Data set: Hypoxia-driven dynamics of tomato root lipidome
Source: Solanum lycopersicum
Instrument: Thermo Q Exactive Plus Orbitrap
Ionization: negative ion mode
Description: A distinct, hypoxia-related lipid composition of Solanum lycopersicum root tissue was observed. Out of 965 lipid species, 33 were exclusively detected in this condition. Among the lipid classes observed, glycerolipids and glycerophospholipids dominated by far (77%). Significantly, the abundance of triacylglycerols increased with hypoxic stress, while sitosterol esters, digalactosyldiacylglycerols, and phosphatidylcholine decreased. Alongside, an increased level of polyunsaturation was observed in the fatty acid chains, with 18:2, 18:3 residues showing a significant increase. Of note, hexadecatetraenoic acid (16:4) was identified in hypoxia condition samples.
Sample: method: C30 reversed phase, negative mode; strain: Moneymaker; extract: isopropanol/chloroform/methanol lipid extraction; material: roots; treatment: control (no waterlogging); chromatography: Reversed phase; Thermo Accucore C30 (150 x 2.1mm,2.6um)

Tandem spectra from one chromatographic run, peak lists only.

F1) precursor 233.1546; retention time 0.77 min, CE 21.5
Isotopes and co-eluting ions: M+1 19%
# very strong, over 50%
233.154
# weak, up to 5%
83.049 / 188.943 / 196.069 / 186.947 / 135.120 / 88.082

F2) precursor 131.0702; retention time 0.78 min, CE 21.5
# very strong, over 50%
113.925 / 99.924
# strong, 20 to 50%
87.044 / 131.070
# medium, 5 to 20%
85.064 / 52.951 / 64.931

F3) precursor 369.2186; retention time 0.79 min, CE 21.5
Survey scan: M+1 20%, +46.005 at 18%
# very strong, over 50%
295.184 / 221.193 / 238.777 / 273.198 / 356.943

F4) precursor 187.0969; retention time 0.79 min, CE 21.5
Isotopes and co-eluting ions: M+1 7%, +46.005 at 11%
# very strong, over 50%
187.097
# strong, 20 to 50%
125.096
# medium, 5 to 20%
71.098 / 159.893 / 158.892 / 143.898 / 113.925
# weak, up to 5%
142.897 / 115.920 / 99.924

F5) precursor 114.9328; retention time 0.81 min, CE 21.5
# very strong, over 50%
114.933 / 99.924
# medium, 5 to 20%
97.930 / 68.994
# weak, up to 5%
71.049

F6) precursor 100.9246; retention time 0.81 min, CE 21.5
# very strong, over 50%
100.925
# weak, up to 5%
71.062

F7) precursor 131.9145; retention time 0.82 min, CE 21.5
# very strong, over 50%
115.919
# medium, 5 to 20%
99.924
# weak, up to 5%
100.932

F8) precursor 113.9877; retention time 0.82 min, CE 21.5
# very strong, over 50%
68.994 / 69.998 / 97.930
# medium, 5 to 20%
113.987 / 58.927

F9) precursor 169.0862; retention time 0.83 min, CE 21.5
# very strong, over 50%
94.924 / 134.894 / 125.096 / 92.927
# strong, 20 to 50%
134.864 / 169.086
# medium, 5 to 20%
132.866 / 125.059 / 71.048 / 97.064

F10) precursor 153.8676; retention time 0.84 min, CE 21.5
# very strong, over 50%
153.868
# medium, 5 to 20%
94.924 / 96.921
# weak, up to 5%
96.959 / 83.012

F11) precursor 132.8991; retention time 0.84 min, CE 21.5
# very strong, over 50%
115.919
# medium, 5 to 20%
132.899 / 100.932
# weak, up to 5%
116.920

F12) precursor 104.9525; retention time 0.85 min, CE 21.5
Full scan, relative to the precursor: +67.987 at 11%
# very strong, over 50%
104.953 / 76.957
# medium, 5 to 20%
65.905

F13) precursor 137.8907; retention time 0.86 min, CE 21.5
# very strong, over 50%
137.891
# medium, 5 to 20%
80.915
# weak, up to 5%
109.896 / 108.021 / 61.987 / 94.036 / 55.058 / 96.959 / 126.848

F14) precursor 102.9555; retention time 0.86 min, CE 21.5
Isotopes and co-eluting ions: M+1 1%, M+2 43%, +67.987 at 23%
# very strong, over 50%
74.960 / 102.955 / 70.037

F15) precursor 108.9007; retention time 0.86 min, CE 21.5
# very strong, over 50%
108.901
# medium, 5 to 20%
70.125
# weak, up to 5%
97.267 / 50.818 / 53.401 / 84.854 / 90.387

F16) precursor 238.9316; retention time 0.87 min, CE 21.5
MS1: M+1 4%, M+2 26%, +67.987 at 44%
# very strong, over 50%
102.955
# medium, 5 to 20%
112.984 / 94.924
# weak, up to 5%
170.943 / 96.921

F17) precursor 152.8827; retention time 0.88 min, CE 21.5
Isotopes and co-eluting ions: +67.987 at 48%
# very strong, over 50%
94.924
# strong, 20 to 50%
92.927

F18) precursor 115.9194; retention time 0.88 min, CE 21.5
# very strong, over 50%
115.919
# medium, 5 to 20%
99.924
# weak, up to 5%
70.410

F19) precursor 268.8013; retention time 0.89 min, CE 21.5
# very strong, over 50%
92.927 / 94.924 / 152.883
# strong, 20 to 50%
150.886 / 210.842
# medium, 5 to 20%
233.067 / 129.018 / 173.008 / 208.845 / 99.007

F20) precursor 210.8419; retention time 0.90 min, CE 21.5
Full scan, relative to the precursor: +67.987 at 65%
# very strong, over 50%
92.927 / 94.924
# medium, 5 to 20%
142.997
# weak, up to 5%
167.107 / 173.008 / 152.883

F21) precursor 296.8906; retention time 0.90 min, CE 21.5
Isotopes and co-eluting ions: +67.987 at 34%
# very strong, over 50%
92.927 / 102.955
# strong, 20 to 50%
94.924
# medium, 5 to 20%
160.914 / 228.903 / 134.046 / 261.134
# weak, up to 5%
96.921 / 212.839 / 170.944

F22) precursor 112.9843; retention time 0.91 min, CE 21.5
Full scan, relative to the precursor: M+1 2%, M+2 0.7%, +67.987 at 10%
# very strong, over 50%
68.994
# medium, 5 to 20%
112.984 / 71.025 / 84.989 / 71.029

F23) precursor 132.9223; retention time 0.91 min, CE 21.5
# very strong, over 50%
115.919
# medium, 5 to 20%
132.922 / 100.932
# weak, up to 5%
116.920

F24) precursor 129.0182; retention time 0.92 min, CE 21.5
# very strong, over 50%
70.083
# strong, 20 to 50%
57.033 / 70.079 / 67.017
# medium, 5 to 20%
85.028 / 61.987 / 92.921

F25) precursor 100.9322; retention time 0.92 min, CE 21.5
# very strong, over 50%
100.932
# weak, up to 5%
57.033

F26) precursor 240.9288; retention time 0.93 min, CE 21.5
# very strong, over 50%
104.953 / 129.018 / 173.008 / 205.035 / 191.019
# strong, 20 to 50%
208.986 / 92.927
# medium, 5 to 20%
99.007 / 142.997 / 112.985

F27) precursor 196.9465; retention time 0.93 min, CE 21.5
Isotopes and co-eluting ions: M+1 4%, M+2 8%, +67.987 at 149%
# very strong, over 50%
112.984
# medium, 5 to 20%
153.091
# weak, up to 5%
126.904 / 165.019 / 129.054

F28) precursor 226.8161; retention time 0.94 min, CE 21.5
# very strong, over 50%
92.927 / 94.924
# strong, 20 to 50%
99.007 / 173.008
# medium, 5 to 20%
129.018 / 111.007 / 158.976 / 112.987 / 85.028 / 191.019

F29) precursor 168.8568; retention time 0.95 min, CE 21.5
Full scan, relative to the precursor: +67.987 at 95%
# very strong, over 50%
94.924 / 92.927
# strong, 20 to 50%
125.096
# medium, 5 to 20%
97.064 / 125.060
# weak, up to 5%
150.987 / 110.898

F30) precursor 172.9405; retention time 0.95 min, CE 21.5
# very strong, over 50%
142.998 / 112.987 / 104.953
# strong, 20 to 50%
57.033 / 99.007 / 71.012
# medium, 5 to 20%
59.012 / 129.878 / 111.080 / 73.028

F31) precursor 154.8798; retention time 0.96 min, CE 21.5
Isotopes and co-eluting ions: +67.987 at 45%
# very strong, over 50%
96.959 / 94.924
# strong, 20 to 50%
96.921
# medium, 5 to 20%
111.080 / 111.044
# weak, up to 5%
87.007 / 113.059

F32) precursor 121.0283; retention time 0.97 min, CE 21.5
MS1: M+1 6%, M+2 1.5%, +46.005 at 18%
# very strong, over 50%
121.028
# weak, up to 5%
121.070

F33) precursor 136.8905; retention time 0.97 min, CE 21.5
# very strong, over 50%
136.891
# medium, 5 to 20%
93.033 / 93.044
# weak, up to 5%
109.028

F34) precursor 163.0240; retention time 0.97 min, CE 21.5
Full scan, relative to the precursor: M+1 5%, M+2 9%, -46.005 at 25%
# very strong, over 50%
94.924
# strong, 20 to 50%
118.991
# medium, 5 to 20%
119.049 / 116.927 / 163.020 / 134.893 / 115.919 / 119.906
# weak, up to 5%
93.033 / 89.023

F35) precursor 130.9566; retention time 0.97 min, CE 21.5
# very strong, over 50%
115.919
# strong, 20 to 50%
113.925 / 87.044 / 100.932 / 85.064 / 99.924
# medium, 5 to 20%
59.012
# weak, up to 5%
116.920 / 113.059 / 57.033

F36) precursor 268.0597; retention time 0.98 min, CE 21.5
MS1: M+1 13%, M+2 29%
# very strong, over 50%
268.060 / 92.927 / 232.082 / 61.987 / 94.924 / 152.883 / 172.024
# strong, 20 to 50%
150.886 / 172.060 / 112.003

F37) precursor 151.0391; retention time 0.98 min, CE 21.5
# very strong, over 50%
92.927 / 151.039
# strong, 20 to 50%
136.015
# medium, 5 to 20%
107.049 / 149.023 / 118.898
# weak, up to 5%
123.044 / 121.028 / 93.033

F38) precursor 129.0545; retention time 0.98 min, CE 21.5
# very strong, over 50%
129.054 / 57.033 / 67.017
# strong, 20 to 50%
85.028 / 61.987 / 53.031 / 121.097 / 107.856 / 73.935

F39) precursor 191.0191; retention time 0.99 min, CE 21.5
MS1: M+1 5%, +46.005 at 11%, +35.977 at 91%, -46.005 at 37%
# very strong, over 50%
129.018
# medium, 5 to 20%
85.028 / 57.033 / 99.007 / 191.018 / 102.948 / 146.937
# weak, up to 5%
162.892 / 147.044 / 147.081

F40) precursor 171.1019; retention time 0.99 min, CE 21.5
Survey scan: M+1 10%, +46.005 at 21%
# very strong, over 50%
171.102
# strong, 20 to 50%
102.955
# medium, 5 to 20%
127.075
# weak, up to 5%
127.111 / 96.959 / 94.924 / 153.091 / 125.096 / 112.984 / 109.064

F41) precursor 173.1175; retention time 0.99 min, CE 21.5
# very strong, over 50%
173.117
# strong, 20 to 50%
142.997 / 57.033 / 112.987
# medium, 5 to 20%
99.007 / 104.952 / 71.012 / 129.091 / 59.012 / 111.080

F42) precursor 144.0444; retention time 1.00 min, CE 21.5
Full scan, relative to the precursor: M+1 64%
# very strong, over 50%
144.044
# medium, 5 to 20%
115.919 / 100.932
# weak, up to 5%
101.059 / 99.080 / 83.049 / 116.927

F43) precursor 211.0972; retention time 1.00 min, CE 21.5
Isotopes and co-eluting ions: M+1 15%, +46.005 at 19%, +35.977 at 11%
# very strong, over 50%
167.107
# strong, 20 to 50%
211.097
# medium, 5 to 20%
94.924
# weak, up to 5%
92.927 / 142.997 / 173.008 / 193.087 / 168.111

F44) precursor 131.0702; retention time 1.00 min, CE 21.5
# very strong, over 50%
131.070
# strong, 20 to 50%
115.919 / 85.064
# medium, 5 to 20%
87.044 / 100.932 / 99.924 / 59.012 / 113.925
# weak, up to 5%
101.059 / 116.920

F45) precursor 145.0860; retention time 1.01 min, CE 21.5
# very strong, over 50%
145.086 / 115.919 / 99.080
# strong, 20 to 50%
101.059 / 100.932
# medium, 5 to 20%
83.049 / 116.919
# weak, up to 5%
59.012 / 71.027 / 99.924

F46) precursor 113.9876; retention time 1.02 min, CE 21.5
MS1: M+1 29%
# very strong, over 50%
68.994 / 69.998
# strong, 20 to 50%
113.988
# medium, 5 to 20%
97.930
# weak, up to 5%
85.993 / 59.013 / 80.943

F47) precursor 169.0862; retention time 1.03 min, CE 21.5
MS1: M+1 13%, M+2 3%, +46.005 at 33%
# very strong, over 50%
125.096
# strong, 20 to 50%
169.086
# medium, 5 to 20%
71.049 / 97.064
# weak, up to 5%
123.081 / 125.060 / 126.099 / 57.033 / 134.893 / 134.046

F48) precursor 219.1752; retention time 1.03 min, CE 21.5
# very strong, over 50%
219.175
# medium, 5 to 20%
129.018 / 99.007
# weak, up to 5%
173.008 / 111.008 / 173.117 / 85.028 / 112.987 / 57.033 / 70.011

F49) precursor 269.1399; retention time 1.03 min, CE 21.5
# very strong, over 50%
269.137 / 225.149
# strong, 20 to 50%
72.992 / 173.008 / 233.066 / 129.018 / 99.007
# medium, 5 to 20%
207.139 / 185.081 / 111.007

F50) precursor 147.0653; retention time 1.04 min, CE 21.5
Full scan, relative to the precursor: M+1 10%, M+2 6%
# very strong, over 50%
147.065
# strong, 20 to 50%
90.932
# medium, 5 to 20%
89.023 / 91.930 / 71.049 / 71.012 / 93.946 / 102.931 / 90.922 / 73.028

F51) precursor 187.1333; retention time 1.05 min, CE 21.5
# very strong, over 50%
125.096 / 187.133
# medium, 5 to 20%
169.086 / 143.107 / 129.055
# weak, up to 5%
126.099 / 169.122

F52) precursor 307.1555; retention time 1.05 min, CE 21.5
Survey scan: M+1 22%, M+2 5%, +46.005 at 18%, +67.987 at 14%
# very strong, over 50%
307.157
# strong, 20 to 50%
219.175
# medium, 5 to 20%
289.181 / 220.146 / 235.170 / 70.101 / 235.134 / 185.117 / 112.984 / 236.105

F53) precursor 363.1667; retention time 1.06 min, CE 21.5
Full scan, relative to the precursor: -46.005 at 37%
# very strong, over 50%
155.107 / 327.218
# strong, 20 to 50%
112.984 / 145.060 / 71.065
# medium, 5 to 20%
202.929 / 71.061 / 317.160 / 207.050 / 299.027

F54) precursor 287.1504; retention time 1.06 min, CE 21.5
# very strong, over 50%
129.055 / 112.984 / 287.148
# strong, 20 to 50%
243.160 / 80.964
# medium, 5 to 20%
101.059 / 115.075 / 223.028 / 171.102 / 141.091

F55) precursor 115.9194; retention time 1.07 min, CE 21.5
# very strong, over 50%
115.919
# medium, 5 to 20%
99.924
# weak, up to 5%
70.514

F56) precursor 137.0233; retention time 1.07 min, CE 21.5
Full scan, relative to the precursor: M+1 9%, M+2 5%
# very strong, over 50%
137.023
# weak, up to 5%
108.020 / 93.033 / 109.028

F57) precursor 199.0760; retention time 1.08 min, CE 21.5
# very strong, over 50%
199.076
# strong, 20 to 50%
93.033
# medium, 5 to 20%
155.107 / 69.933
# weak, up to 5%
154.894 / 110.942 / 155.893 / 137.096 / 101.059 / 96.925

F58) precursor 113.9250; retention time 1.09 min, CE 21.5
# very strong, over 50%
113.925 / 68.994
# strong, 20 to 50%
69.998
# medium, 5 to 20%
97.930

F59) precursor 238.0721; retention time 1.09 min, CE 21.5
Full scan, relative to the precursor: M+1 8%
# very strong, over 50%
238.072
# strong, 20 to 50%
194.082
# medium, 5 to 20%
71.060
# weak, up to 5%
195.138 / 151.112 / 93.033 / 83.013 / 146.161 / 77.899 / 51.058

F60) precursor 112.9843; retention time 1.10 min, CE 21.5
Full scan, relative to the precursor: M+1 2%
# very strong, over 50%
68.994
# medium, 5 to 20%
112.984

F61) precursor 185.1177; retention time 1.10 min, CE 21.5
# very strong, over 50%
141.091 / 185.117
# medium, 5 to 20%
156.893
# weak, up to 5%
59.012 / 111.007 / 125.096 / 141.127 / 123.080 / 99.080 / 142.095

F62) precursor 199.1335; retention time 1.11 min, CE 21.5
# very strong, over 50%
93.033 / 199.133
# medium, 5 to 20%
155.107 / 155.892 / 110.942 / 154.894 / 101.059
# weak, up to 5%
96.925 / 59.012 / 156.894

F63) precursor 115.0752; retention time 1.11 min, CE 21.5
# very strong, over 50%
99.924
# medium, 5 to 20%
115.075 / 68.994 / 97.930
# weak, up to 5%
71.049 / 99.044

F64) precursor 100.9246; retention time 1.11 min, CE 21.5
# very strong, over 50%
100.925
# weak, up to 5%
83.929

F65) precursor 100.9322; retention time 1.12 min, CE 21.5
# very strong, over 50%
100.932
# strong, 20 to 50%
100.925 / 99.924
# weak, up to 5%
101.059 / 101.023

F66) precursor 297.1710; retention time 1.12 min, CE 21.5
# very strong, over 50%
297.174
# strong, 20 to 50%
250.153 / 235.170
# medium, 5 to 20%
253.181 / 279.167 / 210.085 / 197.154 / 267.157
# weak, up to 5%
144.922 / 209.082

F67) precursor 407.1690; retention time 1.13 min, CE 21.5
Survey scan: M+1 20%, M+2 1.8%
# very strong, over 50%
112.984
# medium, 5 to 20%
68.994
# weak, up to 5%
99.924

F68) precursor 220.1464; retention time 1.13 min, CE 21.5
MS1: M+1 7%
# very strong, over 50%
220.147
# medium, 5 to 20%
71.049 / 177.091 / 134.036 / 121.028 / 69.033 / 149.096
# weak, up to 5%
147.008 / 187.888 / 107.049

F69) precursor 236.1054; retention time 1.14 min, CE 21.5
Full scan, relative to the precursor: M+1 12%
# very strong, over 50%
236.105
# weak, up to 5%
192.116 / 221.150 / 218.094 / 178.040

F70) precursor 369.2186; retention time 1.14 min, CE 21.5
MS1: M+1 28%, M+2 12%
# very strong, over 50%
112.984
# strong, 20 to 50%
295.182 / 323.187 / 335.990 / 168.989
# medium, 5 to 20%
56.945 / 107.125

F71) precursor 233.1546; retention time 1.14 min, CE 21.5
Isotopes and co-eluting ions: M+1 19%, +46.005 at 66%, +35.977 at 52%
# very strong, over 50%
233.154
# weak, up to 5%
129.018 / 187.133 / 99.007 / 188.942 / 83.049 / 111.007 / 57.033 / 71.012 / 72.991

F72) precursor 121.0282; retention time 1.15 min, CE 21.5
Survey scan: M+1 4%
# very strong, over 50%
121.028
# weak, up to 5%
70.621 / 94.028

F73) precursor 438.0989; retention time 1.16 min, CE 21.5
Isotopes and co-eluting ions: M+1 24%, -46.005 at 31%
# very strong, over 50%
393.101 / 144.922 / 115.919
# strong, 20 to 50%
99.924 / 100.932
# medium, 5 to 20%
116.927 / 358.088 / 171.946 / 320.072
# weak, up to 5%
145.930

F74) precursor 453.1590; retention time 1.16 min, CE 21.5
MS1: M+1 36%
# very strong, over 50%
158.975
# strong, 20 to 50%
115.919 / 100.932
# medium, 5 to 20%
112.984
# weak, up to 5%
160.891 / 257.758 / 374.905

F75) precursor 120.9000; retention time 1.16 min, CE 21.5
# very strong, over 50%
120.900 / 94.028

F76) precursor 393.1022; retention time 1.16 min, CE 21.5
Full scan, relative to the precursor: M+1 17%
# very strong, over 50%
393.101
# medium, 5 to 20%
171.946
# weak, up to 5%
116.927 / 320.072 / 99.924 / 336.030 / 172.953 / 375.091 / 100.924 / 321.077

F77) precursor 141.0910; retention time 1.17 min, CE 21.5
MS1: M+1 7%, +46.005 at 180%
# very strong, over 50%
141.091
# strong, 20 to 50%
69.295
# medium, 5 to 20%
99.080
# weak, up to 5%
97.267 / 76.726 / 77.576 / 61.808 / 51.750 / 90.573

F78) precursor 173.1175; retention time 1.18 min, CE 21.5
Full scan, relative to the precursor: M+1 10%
# very strong, over 50%
173.117
# medium, 5 to 20%
127.112 / 59.012 / 111.080
# weak, up to 5%
129.878 / 57.033 / 99.007 / 99.924 / 71.012 / 115.919

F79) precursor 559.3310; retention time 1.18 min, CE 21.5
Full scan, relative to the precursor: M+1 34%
# very strong, over 50%
265.148
# weak, up to 5%
68.943

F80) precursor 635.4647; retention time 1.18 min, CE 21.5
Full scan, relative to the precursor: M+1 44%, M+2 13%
# very strong, over 50%
293.176 / 236.105
# strong, 20 to 50%
221.154
# weak, up to 5%
71.012 / 265.149

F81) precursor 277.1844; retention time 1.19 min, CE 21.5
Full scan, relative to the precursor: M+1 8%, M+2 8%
# very strong, over 50%
277.184
# weak, up to 5%
79.957

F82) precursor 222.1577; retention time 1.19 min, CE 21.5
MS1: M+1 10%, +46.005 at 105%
# very strong, over 50%
222.158
# weak, up to 5%
195.139 / 166.063 / 162.893 / 190.887 / 189.889 / 179.143

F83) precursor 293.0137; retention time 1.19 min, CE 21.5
# very strong, over 50%
236.105 / 221.154
# medium, 5 to 20%
220.146 / 71.012

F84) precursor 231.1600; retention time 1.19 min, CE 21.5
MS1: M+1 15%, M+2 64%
# very strong, over 50%
231.159
# medium, 5 to 20%
187.941
# weak, up to 5%
59.012 / 99.924 / 184.949 / 175.113 / 187.132 / 157.930 / 185.080 / 72.992

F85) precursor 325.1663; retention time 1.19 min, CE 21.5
# very strong, over 50%
235.170 / 307.192
# medium, 5 to 20%
281.214 / 263.200 / 151.075 / 171.102 / 175.865 / 135.080
# weak, up to 5%
279.196 / 209.118

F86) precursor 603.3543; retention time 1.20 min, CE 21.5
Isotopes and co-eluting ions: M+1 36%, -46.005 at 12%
# very strong, over 50%
309.172 / 293.175
# strong, 20 to 50%
277.185 / 265.149 / 236.106
# medium, 5 to 20%
221.154 / 99.007 / 209.154 / 309.206 / 265.175

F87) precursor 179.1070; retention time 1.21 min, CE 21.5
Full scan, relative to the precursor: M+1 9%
# very strong, over 50%
179.107
# weak, up to 5%
179.074 / 179.140 / 179.030 / 179.081

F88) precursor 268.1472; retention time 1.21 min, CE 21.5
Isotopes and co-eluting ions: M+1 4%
# very strong, over 50%
268.147
# medium, 5 to 20%
224.173
# weak, up to 5%
59.012 / 142.094 / 98.954 / 141.090 / 101.059 / 223.169

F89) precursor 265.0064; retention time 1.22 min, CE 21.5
# very strong, over 50%
68.966
# strong, 20 to 50%
96.958

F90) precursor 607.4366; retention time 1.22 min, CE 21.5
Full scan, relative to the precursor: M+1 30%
# very strong, over 50%
265.148
# medium, 5 to 20%
69.943
# weak, up to 5%
69.947

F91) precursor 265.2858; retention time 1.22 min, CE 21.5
# very strong, over 50%
96.958

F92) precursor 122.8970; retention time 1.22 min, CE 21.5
# very strong, over 50%
69.006
# medium, 5 to 20%
95.013
# weak, up to 5%
122.897

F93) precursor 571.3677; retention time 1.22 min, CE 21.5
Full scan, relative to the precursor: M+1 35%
# very strong, over 50%
277.184
# medium, 5 to 20%
191.056 / 379.191 / 70.105 / 265.148

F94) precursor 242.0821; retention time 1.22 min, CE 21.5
# very strong, over 50%
242.082
# weak, up to 5%
198.157 / 116.927 / 147.869 / 99.925 / 112.984 / 58.088 / 115.919 / 70.044

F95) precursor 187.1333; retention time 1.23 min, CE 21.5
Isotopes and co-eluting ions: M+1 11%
# very strong, over 50%
187.133
# medium, 5 to 20%
141.127 / 125.096 / 59.012
# weak, up to 5%
159.893 / 143.106 / 113.925 / 158.892 / 142.897 / 169.122

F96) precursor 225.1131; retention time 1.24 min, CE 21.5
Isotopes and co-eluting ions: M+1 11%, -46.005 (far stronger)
# very strong, over 50%
179.107
# medium, 5 to 20%
225.114 / 181.159
# weak, up to 5%
164.894 / 181.122 / 192.889

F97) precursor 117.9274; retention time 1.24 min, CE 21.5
# very strong, over 50%
117.927
# strong, 20 to 50%
99.924
# medium, 5 to 20%
100.924
# weak, up to 5%
101.923 / 101.929

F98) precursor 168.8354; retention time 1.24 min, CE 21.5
# very strong, over 50%
168.835 / 125.096
# medium, 5 to 20%
134.893
# weak, up to 5%
134.864 / 125.059 / 97.064 / 71.049 / 115.021 / 83.048

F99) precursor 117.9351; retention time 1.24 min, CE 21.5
# very strong, over 50%
99.924
# strong, 20 to 50%
100.924
# medium, 5 to 20%
101.923
# weak, up to 5%
89.932

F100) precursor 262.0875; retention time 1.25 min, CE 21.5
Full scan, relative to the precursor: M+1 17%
# very strong, over 50%
262.087
# medium, 5 to 20%
149.936
# weak, up to 5%
160.841 / 193.927 / 203.858 / 225.799 / 147.920 / 91.930 / 50.954

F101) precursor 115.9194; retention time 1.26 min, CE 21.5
# very strong, over 50%
115.919
# medium, 5 to 20%
99.924

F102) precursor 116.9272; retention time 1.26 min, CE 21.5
# very strong, over 50%
116.927
# medium, 5 to 20%
99.924
# weak, up to 5%
100.924 / 73.028

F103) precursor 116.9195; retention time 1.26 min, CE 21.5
# very strong, over 50%
116.920 / 99.924
# medium, 5 to 20%
100.925 / 73.028

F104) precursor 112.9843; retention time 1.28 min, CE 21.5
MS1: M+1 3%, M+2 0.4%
# very strong, over 50%
68.994
# medium, 5 to 20%
112.984
# weak, up to 5%
69.785

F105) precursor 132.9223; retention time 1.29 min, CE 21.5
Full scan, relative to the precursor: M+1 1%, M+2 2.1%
# very strong, over 50%
115.919
# medium, 5 to 20%
132.922 / 100.932
# weak, up to 5%
116.920

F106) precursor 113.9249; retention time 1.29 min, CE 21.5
# very strong, over 50%
113.925
# strong, 20 to 50%
68.994 / 69.998
# medium, 5 to 20%
97.930
# weak, up to 5%
66.906

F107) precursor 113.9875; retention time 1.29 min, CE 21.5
# very strong, over 50%
68.994 / 69.998
# strong, 20 to 50%
97.930
# medium, 5 to 20%
113.988
# weak, up to 5%
100.114

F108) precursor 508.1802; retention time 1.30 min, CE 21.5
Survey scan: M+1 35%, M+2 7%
# very strong, over 50%
112.984
# medium, 5 to 20%
68.994

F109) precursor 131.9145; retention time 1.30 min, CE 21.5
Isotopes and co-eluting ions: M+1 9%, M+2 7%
# very strong, over 50%
115.919
# medium, 5 to 20%
99.924 / 100.932

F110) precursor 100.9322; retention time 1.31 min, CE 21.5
# very strong, over 50%
100.932
# strong, 20 to 50%
100.925 / 99.924
# weak, up to 5%
100.966 / 100.902

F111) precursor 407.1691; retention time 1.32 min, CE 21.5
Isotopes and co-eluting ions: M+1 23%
# very strong, over 50%
112.984
# medium, 5 to 20%
68.994

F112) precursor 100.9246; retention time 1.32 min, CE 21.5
# very strong, over 50%
100.932
# strong, 20 to 50%
100.925 / 99.924
# weak, up to 5%
100.898 / 100.963 / 100.903 / 101.023

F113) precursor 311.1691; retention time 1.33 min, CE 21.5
# very strong, over 50%
311.169 / 171.102
# strong, 20 to 50%
293.213
# medium, 5 to 20%
201.113 / 139.112 / 275.202 / 185.118
# weak, up to 5%
211.133 / 183.102 / 267.196

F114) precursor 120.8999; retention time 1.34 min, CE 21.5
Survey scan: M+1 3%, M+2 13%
# very strong, over 50%
120.900 / 97.855 / 55.025

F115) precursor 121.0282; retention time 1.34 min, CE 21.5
# very strong, over 50%
121.028
# medium, 5 to 20%
69.026 / 69.030
# weak, up to 5%
94.029 / 68.991

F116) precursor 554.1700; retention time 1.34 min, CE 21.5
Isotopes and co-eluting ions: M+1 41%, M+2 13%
# very strong, over 50%
158.975
# strong, 20 to 50%
115.919
# medium, 5 to 20%
100.932

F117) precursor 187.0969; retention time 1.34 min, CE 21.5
# very strong, over 50%
187.097
# strong, 20 to 50%
125.096 / 141.127
# medium, 5 to 20%
159.892 / 113.925
# weak, up to 5%
143.898 / 158.892 / 99.924 / 59.012 / 142.897

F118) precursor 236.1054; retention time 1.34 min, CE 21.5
# very strong, over 50%
236.105
# weak, up to 5%
192.115 / 103.919 / 178.040 / 176.024 / 174.009 / 218.094 / 190.928 / 145.930 / 87.924
